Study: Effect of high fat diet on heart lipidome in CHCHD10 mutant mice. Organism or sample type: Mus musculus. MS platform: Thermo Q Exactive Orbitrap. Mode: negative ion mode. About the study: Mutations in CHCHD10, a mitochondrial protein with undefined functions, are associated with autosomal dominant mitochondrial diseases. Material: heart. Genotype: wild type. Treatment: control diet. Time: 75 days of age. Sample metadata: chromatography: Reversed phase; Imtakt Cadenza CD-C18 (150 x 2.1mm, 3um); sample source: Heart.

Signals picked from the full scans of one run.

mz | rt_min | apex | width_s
327.2185 | 2.80 | 6.3e4 | 12
267.1145 | 2.96 | 5.8e4 | 10
432.1786 | 3.02 | 6.1e4 | 10
469.3658 | 3.08 | 1.8e5 | 11
532.3616 | 3.08 | 1.1e5 | 10
270.2082 | 3.10 | 8.0e4 | 9
581.2420 | 3.17 | 1.2e5 | 12
499.2603 | 3.27 | 2.5e5 | 9
488.2385 | 3.27 | 1.0e5 | 12
785.4752 | 3.28 | 4.4e5 | 8
464.2771 | 3.28 | 1.8e5 | 8
472.2225 | 3.28 | 8.2e4 | 8
329.0476 | 3.44 | 4.4e5 | 9
375.0531 | 3.44 | 1.7e5 | 9
392.0435 | 3.44 | 1.1e5 | 9
365.0242 | 3.44 | 9.3e4 | 9
581.2420 | 3.53 | 3.6e5 | 11
516.3665 | 3.61 | 5.4e4 | 13
267.1145 | 3.63 | 5.4e4 | 13
431.1848 | 3.75 | 4.4e5 | 9
421.1562 | 3.75 | 1.9e5 | 9
448.1752 | 3.77 | 2.1e5 | 9
311.2235 | 3.79 | 8.2e4 | 36
661.2779 | 3.85 | 5.6e4 | 11
382.1314 | 3.91 | 1.1e5 | 17
365.1410 | 3.93 | 6.9e4 | 17
350.1261 | 3.95 | 7.8e4 | 9
390.2408 | 4.14 | 1.5e5 | 9
643.2905 | 4.24 | 4.8e5 | 10
581.2420 | 4.26 | 8.0e4 | 11
590.2514 | 4.30 | 9.0e4 | 10
610.3173 | 4.32 | 5.6e4 | 9
304.9146 | 4.40 | 5.1e4 | 93
586.3162 | 4.42 | 6.5e4 | 14
719.2145 | 4.42 | 5.3e4 | 8
771.2384 | 4.42 | 5.1e4 | 8
687.2771 | 4.44 | 5.7e5 | 8
739.2487 | 4.44 | 1.7e5 | 8
749.2474 | 4.44 | 1.6e5 | 8
704.2686 | 4.44 | 1.6e5 | 10
1239.5851 | 4.44 | 8.9e4 | 6
677.2482 | 4.44 | 7.4e4 | 8
817.2354 | 4.44 | 5.9e4 | 11
295.2281 | 4.44 | 5.2e4 | 14
755.2648 | 4.46 | 1.2e5 | 8
703.2502 | 4.46 | 8.0e4 | 8
931.4663 | 4.46 | 5.5e4 | 8
239.1654 | 4.48 | 6.1e4 | 8
379.1564 | 4.50 | 2.5e5 | 13
544.2686 | 4.50 | 1.9e5 | 10
441.1269 | 4.50 | 8.3e4 | 13
431.1284 | 4.52 | 8.6e4 | 13
447.1440 | 4.52 | 6.0e4 | 15
396.1464 | 4.54 | 3.3e5 | 13
522.2629 | 4.54 | 9.7e4 | 8
309.1747 | 4.56 | 1.3e5 | 9
663.2773 | 4.56 | 7.2e4 | 9
215.1654 | 4.56 | 6.1e4 | 9
279.1639 | 4.58 | 1.2e5 | 9
555.2736 | 4.60 | 1.1e5 | 9
645.3058 | 4.65 | 2.1e5 | 9
512.3001 | 4.69 | 1.0e5 | 9
570.2853 | 4.73 | 5.1e4 | 9
562.3161 | 4.75 | 2.9e5 | 10
531.2740 | 4.81 | 8.0e4 | 9
481.2581 | 4.81 | 6.4e4 | 12
353.2009 | 4.87 | 7.2e4 | 10
563.2568 | 4.95 | 1.3e5 | 10
474.2627 | 4.95 | 9.6e4 | 8
564.2965 | 4.95 | 6.7e4 | 8
315.2542 | 4.95 | 5.5e4 | 8
575.2610 | 4.95 | 5.1e4 | 8
460.3284 | 4.97 | 7.7e4 | 8
738.2772 | 4.97 | 7.4e4 | 12
410.2370 | 4.97 | 6.5e4 | 8
538.3153 | 4.99 | 4.6e5 | 9
512.2992 | 4.99 | 4.3e5 | 8
764.2809 | 4.99 | 1.3e5 | 9
914.3718 | 4.99 | 8.3e4 | 11
762.2563 | 4.99 | 7.3e4 | 9
832.2679 | 4.99 | 6.2e4 | 11
862.2476 | 4.99 | 5.0e4 | 8
732.2897 | 5.01 | 2.5e5 | 9
1247.6500 | 5.01 | 2.4e5 | 7
697.3106 | 5.01 | 2.3e5 | 11
800.2779 | 5.01 | 1.2e5 | 11
1196.6546 | 5.01 | 1.1e5 | 8
757.2560 | 5.01 | 1.1e5 | 9
816.2933 | 5.01 | 1.0e5 | 9
397.2266 | 5.01 | 1.0e5 | 7
656.3217 | 5.01 | 9.4e4 | 8
1169.6346 | 5.01 | 9.4e4 | 6
878.2643 | 5.01 | 9.3e4 | 11
656.3579 | 5.01 | 8.2e4 | 8
1264.6360 | 5.01 | 8.1e4 | 7
253.1808 | 5.01 | 7.4e4 | 9
691.3403 | 5.01 | 7.2e4 | 9
700.3466 | 5.01 | 6.8e4 | 7
726.3116 | 5.01 | 5.8e4 | 8
557.2886 | 5.01 | 5.6e4 | 5
